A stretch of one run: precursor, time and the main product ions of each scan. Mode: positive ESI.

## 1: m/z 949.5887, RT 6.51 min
168.0987 8
221.1008 69
223.1059 7
238.1045 9
276.1227 8
416.2583 7
418.2807 8
422.2980 10
473.3089 7
476.1361 8
476.2755 81
476.7360 8
477.2811 42
478.2901 86
479.2938 44
480.2984 11
481.3125 7
482.3208 100
483.3280 23
494.2881 67
495.2890 17
496.2888 7

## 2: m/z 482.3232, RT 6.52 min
110.0873 6
119.0879 5
139.1018 5
234.1044 6
382.3096 24
400.3171 13
422.3007 11
473.7147 6
479.2956 8
480.3025 6
482.3238 100

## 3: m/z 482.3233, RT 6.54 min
136.1067 5
206.1098 8
279.2610 5
382.3070 18
383.3148 5
400.3208 13
401.3210 5
422.3039 14
479.2940 6
480.2878 5
482.3214 100

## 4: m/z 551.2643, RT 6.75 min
253.1676 5
421.2437 4
422.2153 4
436.2234 5
451.2454 5
461.2291 7
461.2679 5
462.2358 6
463.2154 7
464.2058 5
465.2014 5
478.2400 4
479.2978 4
505.2478 11
512.2686 5
522.2303 8
523.2659 12
524.2670 8
533.2513 10
534.2539 12
538.0514 5
551.2646 100

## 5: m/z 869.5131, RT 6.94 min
149.1461 4
379.1559 4
443.2343 4
511.2075 3
869.5137 100

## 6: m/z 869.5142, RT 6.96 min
366.2292 1
443.7397 2
513.3015 1
539.1310 1
567.3138 2
636.3712 2
736.4341 1
742.4323 1
770.4108 1
841.5209 2
842.5281 2
844.5355 1
866.4172 1
866.4913 1
869.5134 100

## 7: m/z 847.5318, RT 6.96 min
100.1131 13
128.1075 10
134.0967 9
156.1013 9
171.1486 8
199.1390 9
200.1466 4
210.1431 5
244.1328 100
245.1330 28
246.1369 4
247.1779 3
262.1416 16
275.1728 9
290.1674 3
344.2530 6
375.2269 6
388.2555 8
389.2379 5
502.3238 5
820.5308 4
847.5303 78

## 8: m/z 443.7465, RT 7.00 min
111.1197 40
441.0151 56
443.7447 100

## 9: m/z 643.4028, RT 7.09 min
143.1043 6
241.0751 9
325.1422 5
325.2048 9
327.2052 5
341.1790 100
342.1805 37
359.1878 34
361.1983 5
640.3346 4

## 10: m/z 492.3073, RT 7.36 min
97.0659 8
178.1211 7
222.0767 5
276.1226 6
378.2811 21
379.2785 8
432.2914 8
436.2899 8
489.3658 6
492.3070 100

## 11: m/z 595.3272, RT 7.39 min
137.0638 5
223.0644 5
341.1752 5
342.1894 6
407.2294 4
421.2344 17
422.2472 4
436.2694 5
451.2228 4
453.6513 5
465.2249 5
466.2369 6
480.2501 5
494.2674 19
495.2661 8
509.3095 4
553.2797 100
554.2834 43
555.2889 11
556.2893 5
593.3437 5
595.3277 96

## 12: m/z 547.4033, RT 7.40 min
213.0694 5
278.1873 5
293.1802 26
294.1825 10
311.1885 95
312.1906 15
313.2184 6
329.0331 5
329.1486 8
329.1996 100
330.2040 35
331.2322 6
421.2294 5
447.2242 6
493.2572 6
505.6602 5
516.7002 5
521.2496 5
522.2547 9
531.1955 5
533.2559 8
547.3956 14

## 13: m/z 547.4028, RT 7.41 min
110.0915 3
256.2346 4
259.1180 4
286.1484 4
293.1763 20
311.1467 6
311.1886 69
311.3597 4
312.1931 18
313.2208 5
329.1520 8
329.1993 100
330.2018 28
333.1887 5
354.1227 3
450.1965 4
463.2088 4
478.2377 3
495.2664 4
531.2267 4
533.2491 6
547.3987 17

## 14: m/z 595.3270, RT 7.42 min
172.0780 4
269.1344 6
341.1711 5
407.2143 5
421.2379 12
451.2126 4
465.2279 12
466.2278 6
479.2385 4
480.2529 6
494.2643 11
495.2643 7
507.2749 9
509.2891 4
553.2798 100
554.2830 28
555.2833 12
556.2914 4
566.3044 4
592.4139 5
593.3376 4
595.3282 89

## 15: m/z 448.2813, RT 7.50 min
330.2259 8
366.2743 10
367.2766 7
388.2665 5
448.2814 100

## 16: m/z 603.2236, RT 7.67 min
202.1013 10
343.1930 12
445.2373 16
457.2598 9
473.2050 11
483.2098 14
484.1871 15
485.2218 22
490.2372 10
497.1933 10
498.2037 61
499.2117 50
500.2203 50
501.2261 75
502.2292 13
513.1845 10
527.2078 49
528.2048 15
529.2189 53
530.2278 27
601.3896 13
603.2248 100

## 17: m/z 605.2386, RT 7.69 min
349.2113 8
429.1974 6
430.2288 6
447.2450 6
471.1832 6
485.1955 7
485.2244 8
486.2099 10
498.2064 13
499.2113 15
500.2203 58
501.2281 61
502.2295 21
503.2372 14
527.2041 14
529.2203 44
530.2242 13
531.1946 19
547.2302 7
550.2571 7
603.2227 20
605.2391 100

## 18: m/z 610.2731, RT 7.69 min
359.1663 28
475.2145 40
476.2193 47
477.2311 30
485.2152 31
486.2077 36
487.2236 47
515.2420 35
517.2191 28
522.2652 30
530.2141 36
531.2413 69
532.2449 49
548.2446 31
549.2484 42
550.2598 56
551.2629 31
559.2391 56
560.2369 57
591.2680 45
608.2432 30
610.2762 100

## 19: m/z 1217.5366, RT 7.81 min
550.2413 4
591.2566 21
592.2626 7
597.1920 4
605.2198 4
609.1675 4
609.2708 100
610.2752 51
611.2678 18
612.2788 10
1217.5400 5

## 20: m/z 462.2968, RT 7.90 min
119.0852 3
139.1005 6
140.0689 4
140.1024 3
247.1330 4
296.0800 4
380.2892 12
381.3016 4
460.2261 3
460.2776 6
462.2972 100

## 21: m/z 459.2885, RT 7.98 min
105.0705 2
110.0929 2
117.0701 5
126.0887 3
131.0841 6
137.1197 2
138.0905 4
142.0784 2
143.0785 2
284.2358 5
322.2558 2
380.2937 100
381.2950 12
382.2977 2
402.2743 16
403.2731 3
436.2510 5
440.2491 3
440.3143 13
441.3170 7
443.3230 2
459.2877 6

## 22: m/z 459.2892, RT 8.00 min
91.0563 4
126.0900 7
129.0726 5
131.0849 16
138.0911 3
139.0964 4
143.0873 3
152.1023 5
169.0999 4
179.1374 3
203.1784 4
239.1711 4
284.1946 4
284.2380 9
380.2930 100
381.2954 11
402.2741 13
403.2660 3
440.3160 13
441.3152 8
457.3164 3
459.2911 6

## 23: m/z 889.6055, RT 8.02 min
369.2986 2
380.2937 2
390.2782 4
402.2748 6
450.2969 84
451.3000 25
452.3039 4
462.2976 100
463.2994 34
464.3043 3

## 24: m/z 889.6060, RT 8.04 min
368.2940 3
390.2759 3
402.2771 5
450.2975 70
451.3003 19
452.3027 4
462.2972 100
463.3012 28
464.3025 5

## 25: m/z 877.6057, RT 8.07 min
91.0581 8
105.0725 8
117.0705 5
157.0964 5
225.1672 6
305.2238 5
368.2900 8
380.2954 13
382.3114 7
390.2717 9
391.2817 9
438.2960 7
440.3117 32
450.2206 8
450.2957 100
451.3009 37
452.3118 8
462.2980 7
463.3060 12
544.9281 7
869.4008 6

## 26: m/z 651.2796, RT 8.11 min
452.2120 8
462.2372 8
475.2406 8
477.2134 9
478.2220 9
491.2051 49
492.2089 24
493.2558 10
501.2245 8
502.2417 8
503.2368 13
519.2448 8
521.2009 8
521.2534 12
524.2343 12
536.2388 23
537.2483 77
563.2292 9
564.2376 9
565.2426 14
566.2573 10
651.2775 100

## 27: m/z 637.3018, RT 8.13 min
448.1883 3
476.2155 3
477.2339 9
477.2628 8
485.2333 3
505.2590 3
515.2438 4
522.2267 4
523.2253 4
523.2631 4
531.2390 11
532.2390 4
533.2535 7
534.2589 3
536.2371 4
550.2524 4
551.2657 100
552.2669 33
553.2709 8
559.2307 6
619.2897 3
637.3007 85

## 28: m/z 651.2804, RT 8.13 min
446.2400 8
474.2517 10
475.2448 15
476.2459 9
477.2316 11
480.2467 9
491.2088 100
492.2123 23
493.2539 10
494.2565 9
503.2442 13
504.2466 12
521.2485 15
524.2326 9
536.2420 33
537.2498 61
538.2566 19
547.2416 10
563.2260 21
565.2415 27
610.2391 8
651.2800 100

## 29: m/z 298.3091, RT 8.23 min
102.0933 5
109.0999 5
153.1344 7
228.2291 32
229.2410 6
257.2449 22
275.2534 10
298.3085 100

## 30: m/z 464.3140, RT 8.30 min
131.0850 1
139.1017 1
180.0954 1
208.0942 1
382.3094 15
383.3134 4
404.2928 1
462.2993 1
464.3128 100

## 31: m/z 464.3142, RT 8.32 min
126.0907 1
180.1006 1
208.0943 1
382.3091 14
383.3116 5
384.3160 1
404.2921 1
462.3058 1
464.3133 100

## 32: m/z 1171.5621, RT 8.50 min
533.2508 18
534.2586 6
535.2687 100
536.2726 65
537.2732 6
537.3239 7
619.2847 7
637.2990 71
638.3043 20
639.3042 8

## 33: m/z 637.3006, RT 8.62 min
451.2119 7
452.2219 7
465.2273 8
466.2301 6
477.2283 8
477.2597 7
478.2291 8
503.2393 9
504.2502 9
521.2511 7
522.2340 9
531.2419 7
532.2444 7
533.2496 9
535.2648 7
536.2737 6
551.2650 100
552.2684 64
553.2714 7
559.2312 7
562.2538 8
637.3027 66

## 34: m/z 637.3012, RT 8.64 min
448.1818 4
462.2065 4
477.2296 7
477.2651 13
486.2294 5
494.2697 6
503.2525 6
505.2580 7
506.2580 5
513.2300 5
522.2297 9
523.2409 8
532.2493 6
533.2480 7
534.2065 5
536.2525 4
550.2519 6
551.2653 91
552.2676 57
553.2697 8
559.2427 10
637.3009 100

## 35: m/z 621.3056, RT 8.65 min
257.1088 4
431.1845 4
434.2085 11
447.2096 7
448.2146 12
460.2220 4
462.2379 3
473.2323 3
489.2627 8
490.2910 4
491.2107 4
500.3496 3
506.2331 9
517.2616 4
521.2510 3
533.0972 5
533.2545 7
535.2693 100
536.1763 3
536.2706 58
537.2753 15
621.3066 69

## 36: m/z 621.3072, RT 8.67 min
447.2174 4
461.2360 2
475.2504 2
489.2657 9
490.2732 3
506.2338 6
507.2370 3
507.2691 3
517.2594 6
520.2464 2
533.2560 4
534.2601 3
535.2707 100
536.2735 39
537.2781 13
621.3065 62

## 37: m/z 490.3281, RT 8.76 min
98.0584 7
105.0704 5
148.1095 5
190.0689 3
193.1376 4
195.0853 4
232.9994 5
313.2660 3
408.3211 19
409.3312 5
430.2720 4
430.3021 4
490.3273 100

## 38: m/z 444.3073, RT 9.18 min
98.0603 54
99.0638 4
126.0562 4
147.0289 5
168.1044 5
190.0785 9
267.0769 4
442.2177 4
444.3066 100

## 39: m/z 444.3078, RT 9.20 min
98.0599 26
99.0599 3
126.0542 11
147.0271 5
163.0793 3
190.0846 10
191.0883 3
359.1633 3
442.2106 2
444.3073 100

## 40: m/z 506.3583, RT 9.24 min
101.0737 6
197.1380 7
366.3230 6
424.3586 9
425.3619 6
446.3288 5
503.2788 5
506.3579 100

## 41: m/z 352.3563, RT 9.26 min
93.0702 6
128.1150 5
142.1272 4
170.1489 4
311.2877 11
312.2664 4
331.3055 5
352.3563 100

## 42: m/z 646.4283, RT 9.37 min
414.2633 24
422.2372 40
459.2036 33
459.2394 33
473.2280 36
475.2190 26
476.2203 37
477.2290 22
481.8112 25
485.2239 26
486.1949 26
503.2575 21
513.2370 22
531.2443 97
550.2566 29
559.2321 57
563.2809 24
573.2875 100
591.2545 53
609.2697 38
633.3046 30
646.4206 48

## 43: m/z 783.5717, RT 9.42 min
189.0149 4
281.1709 4
301.1371 8
302.1425 3
393.2957 100
393.3826 3
394.3001 28
395.1898 2
395.3031 6
396.3084 3
413.2635 45
414.2689 12
448.3532 2
662.2860 2

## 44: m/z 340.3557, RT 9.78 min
130.0927 7
254.2472 5
338.3412 14
340.3564 100

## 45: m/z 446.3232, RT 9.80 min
98.0612 39
157.0877 8
168.0991 9
190.0851 12
208.0929 10
427.3586 6
443.3143 9
446.3228 100

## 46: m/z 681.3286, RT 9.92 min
421.2390 12
465.2267 23
475.2048 11
479.2430 14
480.2553 11
495.2705 11
502.2362 14
503.2476 29
504.2500 14
515.2562 10
521.2499 18
531.2345 11
563.3041 25
566.2483 11
579.2540 14
607.2939 53
608.2972 26
621.3129 11
649.2927 20
650.3039 19
679.3517 34
681.3273 100

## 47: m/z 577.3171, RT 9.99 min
433.2034 2
434.2412 2
435.2531 7
436.2567 2
447.2166 5
448.2196 2
461.2332 4
462.2377 2
489.2624 1
506.2320 3
507.2731 10
508.2782 5
517.2616 2
534.2640 2
535.2698 69
536.2726 22
537.2764 6
549.3202 1
577.3165 100

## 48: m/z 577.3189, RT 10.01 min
434.2448 2
435.2530 5
436.2574 2
447.2174 5
461.2321 3
462.2397 2
506.2297 3
507.2749 12
508.2780 4
534.2621 2
535.2705 77
536.2733 22
537.2758 4
549.3214 2
577.3176 100

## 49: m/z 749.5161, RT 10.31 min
97.0290 5
109.0284 4
145.0835 5
157.1001 4
236.2113 4
237.2193 8
238.2182 3
351.2502 4
399.2717 5
400.2709 10
401.2733 3
421.2154 3
421.2569 3
479.4390 4
495.2863 4
496.2892 4
513.2877 3
746.5063 3
747.5045 8
747.7111 7
749.5159 100

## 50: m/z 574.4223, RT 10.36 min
139.1011 5
275.0836 5
297.1157 6
319.2281 4
492.4199 9
493.4185 9
494.4248 7
535.2731 20
571.4216 4
571.5135 5
572.4515 4
572.4979 6
574.4217 100

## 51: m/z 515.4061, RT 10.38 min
181.0459 5
193.1187 80
194.1227 23
237.1093 97
238.1140 18
515.4051 100

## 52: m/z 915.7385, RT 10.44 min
163.1071 5
469.2377 3
469.2870 5
469.3643 100
470.3654 57
471.3147 6
471.3751 6
472.3504 4
749.5225 4
750.5245 10
912.8842 5
913.5488 4

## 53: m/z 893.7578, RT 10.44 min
117.0969 5
160.0971 4
162.0610 8
163.1104 10
163.1529 5
165.0911 35
191.1095 7
192.1067 4
194.1241 4
202.1322 5
203.2493 4
205.1216 8
219.1377 10
275.2057 5
402.3369 5
411.3486 6
412.3542 4
429.3714 100
430.3738 23
431.3838 4
469.3527 6
563.2706 4

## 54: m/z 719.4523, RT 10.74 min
421.2358 7
437.2408 5
451.3915 5
493.2594 7
511.2700 100
511.3498 8
512.1967 11
512.2697 41
513.2756 11
716.5120 6
719.4521 57

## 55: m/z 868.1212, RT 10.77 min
145.0881 8
203.1289 27
261.1714 8
291.2117 8
319.2167 6
399.2465 8
417.2429 5
515.3384 8
519.2533 7
533.2509 14
592.2666 36
593.2734 100
593.3744 6
594.2767 12
649.3912 6
864.5791 7
868.1108 5

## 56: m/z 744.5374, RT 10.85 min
187.0743 13
205.0847 19
223.0931 18
233.0807 32
251.0910 46
262.1413 14
269.1017 100
270.1089 17
308.1512 23
309.1512 11
333.2021 10
403.2117 18
511.2667 29
512.2819 22
515.3306 12
572.3879 23
575.3491 15
684.5097 21
685.5156 14
687.4850 20
742.5264 19
744.5309 61

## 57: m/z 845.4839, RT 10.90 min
485.2294 9
486.2320 6
487.2440 5
503.2441 4
513.2266 5
514.2307 5
515.2477 10
516.2412 7
531.2390 52
532.2391 26
533.2461 6
541.2277 12
559.2343 54
560.2347 23
561.2418 7
591.2595 95
592.2615 43
593.2673 9
609.2702 13
610.2636 5
842.5699 7
845.4832 100

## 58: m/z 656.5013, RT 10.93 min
123.0450 9
133.0670 9
151.0732 15
179.0680 33
189.0582 12
197.0798 28
207.0623 30
208.0697 12
225.0761 100
226.0803 9
227.0896 11
243.0846 12
264.1242 11
355.2155 19
356.2225 9
383.3130 8
434.2481 14
467.3346 38
468.3367 14
469.3340 10
546.3659 16
547.3746 9

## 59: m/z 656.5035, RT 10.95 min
133.0634 10
161.0579 36
179.0694 35
189.0535 27
197.0803 19
207.0637 23
225.0754 100
226.0776 25
243.0854 26
264.1248 16
282.1329 13
319.1977 10
337.1989 10
355.2108 35
356.2135 11
417.3018 11
434.2484 10
467.3362 39
468.3395 30
544.3537 28
546.3823 23
654.5143 16

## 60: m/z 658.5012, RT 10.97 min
133.0613 10
153.0888 8
179.0685 19
197.0799 10
207.0640 44
225.0758 100
243.0800 14
304.1124 9
355.2090 22
434.2523 20
467.3332 15
468.3391 9
489.3179 23
490.3180 8
544.3654 11
546.3721 24
547.3790 12
548.3748 11
549.3378 14
601.4368 16
656.4919 10
658.5018 94

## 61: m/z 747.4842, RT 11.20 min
198.1097 3
320.1383 3
349.2031 6
377.2549 4
397.2654 3
423.2166 5
437.2015 4
437.2609 3
445.9518 4
449.2475 3
475.3068 4
479.4302 3
493.2552 7
494.2712 4
511.2693 100
512.2760 34
513.2249 4
513.2764 9
690.4285 4
744.4838 4
745.5481 3
747.4842 44

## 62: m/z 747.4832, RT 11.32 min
165.1278 6
170.1115 7
438.2558 8
484.2722 6
493.2547 15
495.2649 4
510.2556 4
511.1987 6
511.2703 100
512.2755 61
513.2535 5
513.2838 18
514.2803 10
744.5155 4
747.4817 74

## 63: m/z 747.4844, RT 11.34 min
325.2693 5
333.1788 5
421.2376 6
423.2157 5
437.2131 4
438.2359 4
449.2354 4
483.2347 5
493.2539 8
509.2545 3
510.2669 5
511.2104 5
511.2695 100
512.2720 38
513.2131 3
513.2753 11
536.2719 3
669.9249 5
700.8107 3
718.5424 4
745.6965 5
747.4846 51

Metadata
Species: Alcyonacea (coral)
Mass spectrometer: maXis 4G
Preparation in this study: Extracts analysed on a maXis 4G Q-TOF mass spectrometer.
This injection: material: coral extract; method: maXis 4G, LC-MS/MS
Title: SIO coral
